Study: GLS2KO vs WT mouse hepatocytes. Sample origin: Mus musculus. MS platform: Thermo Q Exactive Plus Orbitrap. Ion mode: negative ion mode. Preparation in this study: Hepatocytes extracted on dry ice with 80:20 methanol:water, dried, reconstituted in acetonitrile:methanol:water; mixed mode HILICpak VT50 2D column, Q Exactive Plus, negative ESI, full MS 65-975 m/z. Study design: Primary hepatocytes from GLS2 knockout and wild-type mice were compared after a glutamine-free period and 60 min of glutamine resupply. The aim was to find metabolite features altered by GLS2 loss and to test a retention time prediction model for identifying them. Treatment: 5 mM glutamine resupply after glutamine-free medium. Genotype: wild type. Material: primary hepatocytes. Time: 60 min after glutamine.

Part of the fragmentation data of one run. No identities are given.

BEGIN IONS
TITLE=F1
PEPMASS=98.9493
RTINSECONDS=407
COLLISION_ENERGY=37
82.9544 6
98.9494 100
END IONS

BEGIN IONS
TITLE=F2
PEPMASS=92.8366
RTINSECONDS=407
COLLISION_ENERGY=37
61.0503 100
80.0523 80
END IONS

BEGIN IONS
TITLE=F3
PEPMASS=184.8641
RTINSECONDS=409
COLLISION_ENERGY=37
56.7889 1
126.9054 100
153.1285 1
158.5746 1
161.6138 1
184.8642 32
END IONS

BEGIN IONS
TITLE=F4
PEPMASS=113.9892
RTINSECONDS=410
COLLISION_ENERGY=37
72.7683 100
95.6743 73
END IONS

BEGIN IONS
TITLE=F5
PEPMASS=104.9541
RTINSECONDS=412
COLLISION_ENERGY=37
72.9933 100
75.0089 83
76.9592 58
END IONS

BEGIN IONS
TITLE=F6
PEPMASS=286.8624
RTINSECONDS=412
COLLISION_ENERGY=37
92.9282 100
94.9253 2
102.9571 9
119.0808 1
150.8872 3
160.9166 2
182.8808 1
203.1735 1
218.8754 3
END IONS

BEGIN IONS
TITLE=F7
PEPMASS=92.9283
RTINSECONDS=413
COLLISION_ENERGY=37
71.7528 4
86.9888 1
92.9283 100
END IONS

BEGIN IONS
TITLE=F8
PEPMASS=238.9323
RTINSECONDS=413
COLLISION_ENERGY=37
67.9496 1
102.9572 100
112.9860 6
END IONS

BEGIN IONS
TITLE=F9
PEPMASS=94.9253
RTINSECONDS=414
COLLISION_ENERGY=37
78.0200 1
94.9254 100
END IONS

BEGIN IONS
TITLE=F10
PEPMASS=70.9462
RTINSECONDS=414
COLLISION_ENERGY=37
52.3922 6
70.9463 100
END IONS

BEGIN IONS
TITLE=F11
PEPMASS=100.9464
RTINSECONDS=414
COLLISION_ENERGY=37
84.9515 4
100.9465 100
END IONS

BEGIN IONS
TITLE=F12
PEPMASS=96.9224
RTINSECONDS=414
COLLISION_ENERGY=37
71.3456 6
77.1319 1
96.9224 100
END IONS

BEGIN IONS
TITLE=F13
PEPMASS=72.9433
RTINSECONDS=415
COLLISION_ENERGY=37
72.9433 100
72.9933 31
END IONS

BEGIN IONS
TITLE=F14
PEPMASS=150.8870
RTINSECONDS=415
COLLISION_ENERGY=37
92.9283 100
END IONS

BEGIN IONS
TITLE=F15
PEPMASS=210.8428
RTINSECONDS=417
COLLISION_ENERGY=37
92.9283 100
94.9254 96
126.9052 2
152.8842 1
END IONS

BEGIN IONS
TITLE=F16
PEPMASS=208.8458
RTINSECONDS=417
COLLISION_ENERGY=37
92.9283 100
END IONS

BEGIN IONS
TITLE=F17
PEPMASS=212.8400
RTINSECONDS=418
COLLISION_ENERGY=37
92.9283 21
94.9254 100
96.9224 26
152.8843 1
154.8814 1
END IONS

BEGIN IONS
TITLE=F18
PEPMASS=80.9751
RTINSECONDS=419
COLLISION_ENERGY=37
71.2895 100
END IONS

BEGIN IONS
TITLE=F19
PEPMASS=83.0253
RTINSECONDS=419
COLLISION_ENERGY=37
61.4024 2
62.1563 2
67.5866 3
70.3710 2
83.0255 100
END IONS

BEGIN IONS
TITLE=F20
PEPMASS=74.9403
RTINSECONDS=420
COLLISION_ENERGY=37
71.1816 13
72.9933 100
74.9406 24
END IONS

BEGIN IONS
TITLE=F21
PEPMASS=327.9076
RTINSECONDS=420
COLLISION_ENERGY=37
126.9054 100
END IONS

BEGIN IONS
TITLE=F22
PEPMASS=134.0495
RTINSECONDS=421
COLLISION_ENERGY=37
92.0259 2
107.0365 12
130.0142 3
134.0491 100
END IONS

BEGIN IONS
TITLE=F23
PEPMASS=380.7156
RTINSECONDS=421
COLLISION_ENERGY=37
126.9055 100
380.7159 14
END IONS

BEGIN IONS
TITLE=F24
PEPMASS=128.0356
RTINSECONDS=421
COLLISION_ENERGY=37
56.7188 3
71.3336 22
85.4206 4
102.4432 3
128.0356 100
END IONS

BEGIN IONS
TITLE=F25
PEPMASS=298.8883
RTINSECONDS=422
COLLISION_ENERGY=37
62.8865 1
62.9213 1
94.9253 100
102.9573 20
104.9542 22
126.9053 7
162.9131 2
165.8118 1
230.9007 2
283.1626 1
END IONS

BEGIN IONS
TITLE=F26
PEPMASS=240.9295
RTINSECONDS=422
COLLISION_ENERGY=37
59.9991 2
92.0021 2
102.9573 2
104.9541 100
112.9861 6
125.9314 2
184.8925 2
200.1395 2
END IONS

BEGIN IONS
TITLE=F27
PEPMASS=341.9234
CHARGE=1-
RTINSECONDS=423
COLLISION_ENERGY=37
59.8269 1
65.0745 1
71.9432 4
96.2830 1
126.9054 100
END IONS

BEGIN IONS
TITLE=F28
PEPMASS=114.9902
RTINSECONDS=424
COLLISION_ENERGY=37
70.9510 100
78.7922 14
79.9838 14
97.3825 27
98.3074 16
END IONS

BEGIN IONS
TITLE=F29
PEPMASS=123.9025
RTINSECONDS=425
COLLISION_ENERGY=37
63.0181 1
79.9577 22
123.9025 100
END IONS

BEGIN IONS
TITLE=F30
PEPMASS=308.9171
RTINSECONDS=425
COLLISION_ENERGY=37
59.0783 2
65.9038 2
67.9153 2
71.0245 5
71.0285 5
75.0011 2
102.9567 3
104.9542 100
112.9863 12
250.9467 2
END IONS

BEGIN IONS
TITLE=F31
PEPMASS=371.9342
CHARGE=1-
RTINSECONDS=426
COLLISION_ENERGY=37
71.4426 8
125.1895 2
126.5298 2
126.9054 100
156.5133 2
222.2328 2
307.8941 2
END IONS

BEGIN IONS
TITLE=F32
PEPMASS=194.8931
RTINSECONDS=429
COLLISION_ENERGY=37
57.3529 1
73.3388 1
89.0094 1
121.4119 1
126.9054 100
133.2966 1
194.8930 2
END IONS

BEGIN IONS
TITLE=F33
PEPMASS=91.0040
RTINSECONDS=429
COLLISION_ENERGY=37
66.5207 90
70.6870 100
72.7803 90
END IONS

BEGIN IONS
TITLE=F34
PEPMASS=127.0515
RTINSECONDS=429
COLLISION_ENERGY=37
126.9054 100
127.0497 1
END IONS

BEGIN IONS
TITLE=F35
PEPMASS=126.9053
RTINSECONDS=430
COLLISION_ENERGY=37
126.9054 100
END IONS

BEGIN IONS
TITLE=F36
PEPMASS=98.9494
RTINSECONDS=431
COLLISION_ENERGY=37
71.9750 2
82.9544 6
98.9494 100
END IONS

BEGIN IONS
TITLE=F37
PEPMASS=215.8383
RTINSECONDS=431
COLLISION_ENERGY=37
83.9609 1
126.9055 37
188.8540 1
215.8384 100
END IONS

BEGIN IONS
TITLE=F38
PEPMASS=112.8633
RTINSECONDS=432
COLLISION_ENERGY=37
58.0090 20
68.9961 27
70.9797 79
70.9839 41
79.9066 16
84.9910 100
END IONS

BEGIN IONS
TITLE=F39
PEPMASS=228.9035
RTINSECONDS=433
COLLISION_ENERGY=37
56.7015 2
63.3113 2
70.5148 18
82.6532 2
84.5431 2
92.9284 100
102.9572 32
106.7979 2
118.3939 2
188.4355 2
END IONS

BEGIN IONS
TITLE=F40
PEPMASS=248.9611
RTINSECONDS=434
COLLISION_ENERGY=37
70.5026 3
112.9860 100
END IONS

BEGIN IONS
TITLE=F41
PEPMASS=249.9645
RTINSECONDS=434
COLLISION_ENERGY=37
54.1765 7
59.1935 7
93.2738 7
112.9859 90
113.9894 100
123.1796 7
125.3204 9
END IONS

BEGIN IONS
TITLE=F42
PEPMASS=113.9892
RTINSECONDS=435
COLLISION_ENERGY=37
58.4410 75
72.9482 100
97.8352 83
END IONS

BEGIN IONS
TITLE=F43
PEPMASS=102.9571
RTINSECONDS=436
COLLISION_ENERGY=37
59.0138 100
74.9622 42
102.9574 9
END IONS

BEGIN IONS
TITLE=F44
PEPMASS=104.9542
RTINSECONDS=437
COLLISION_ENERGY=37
53.4309 84
58.8549 89
73.2661 89
76.9595 100
83.0749 85
END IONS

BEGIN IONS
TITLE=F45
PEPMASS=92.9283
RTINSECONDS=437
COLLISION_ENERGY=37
56.9153 6
72.6482 10
73.9852 5
92.9283 100
END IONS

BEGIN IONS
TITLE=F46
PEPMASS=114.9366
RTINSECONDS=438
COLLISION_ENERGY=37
52.0235 4
52.0463 4
91.9389 4
114.9367 100
END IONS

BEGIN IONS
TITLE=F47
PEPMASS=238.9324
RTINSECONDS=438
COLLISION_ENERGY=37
102.9571 100
112.9860 11
END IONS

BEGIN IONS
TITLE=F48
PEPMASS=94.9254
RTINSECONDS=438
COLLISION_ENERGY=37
57.7356 11
61.8234 10
64.4596 9
70.4182 10
83.2444 10
89.7114 10
94.9252 100
END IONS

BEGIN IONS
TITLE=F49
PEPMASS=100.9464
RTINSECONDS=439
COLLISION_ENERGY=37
51.9388 2
52.2281 2
78.6226 2
80.4909 2
84.9516 3
98.4673 2
100.9464 100
END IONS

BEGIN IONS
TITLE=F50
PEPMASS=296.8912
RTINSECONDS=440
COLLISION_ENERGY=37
76.8791 3
89.1154 3
92.9282 100
102.9570 44
132.9903 3
229.1601 4
END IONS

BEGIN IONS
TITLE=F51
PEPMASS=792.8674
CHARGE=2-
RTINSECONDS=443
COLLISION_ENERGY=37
71.0443 10
97.3828 3
112.9861 100
125.2753 2
180.9739 18
248.9615 77
316.9500 55
384.9366 31
452.9241 14
1304.8151 2
END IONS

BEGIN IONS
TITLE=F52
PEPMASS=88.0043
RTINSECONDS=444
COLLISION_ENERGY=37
69.9670 42
72.1295 100
78.9509 41
END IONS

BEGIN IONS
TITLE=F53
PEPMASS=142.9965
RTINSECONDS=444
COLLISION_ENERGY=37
57.0118 13
75.0091 100
108.0305 14
130.1155 14
140.9975 14
END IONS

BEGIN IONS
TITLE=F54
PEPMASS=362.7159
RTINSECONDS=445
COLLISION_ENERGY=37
53.6905 4
56.8218 4
79.5413 4
88.1648 4
113.3189 5
126.9055 50
142.8693 4
154.4614 4
362.7158 100
END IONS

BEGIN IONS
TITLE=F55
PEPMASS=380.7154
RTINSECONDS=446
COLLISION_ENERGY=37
126.9053 100
380.7161 11
END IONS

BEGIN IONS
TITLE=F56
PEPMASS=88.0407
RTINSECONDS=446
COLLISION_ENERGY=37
53.8456 12
58.3758 14
59.3367 13
59.9593 13
66.5273 15
76.7571 14
88.0408 100
END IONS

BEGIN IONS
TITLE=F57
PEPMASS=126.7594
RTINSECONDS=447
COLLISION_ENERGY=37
126.9054 100
END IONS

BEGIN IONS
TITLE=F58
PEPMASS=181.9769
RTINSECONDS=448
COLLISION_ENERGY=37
60.0069 19
112.9861 27
113.9893 100
124.0077 21
169.1540 18
END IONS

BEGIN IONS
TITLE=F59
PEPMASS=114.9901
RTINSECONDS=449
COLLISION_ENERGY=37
76.0739 90
100.0138 93
106.0586 100
END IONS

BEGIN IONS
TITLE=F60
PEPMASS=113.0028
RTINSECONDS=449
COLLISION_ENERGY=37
51.9056 13
55.0281 14
68.9960 33
84.9911 100
END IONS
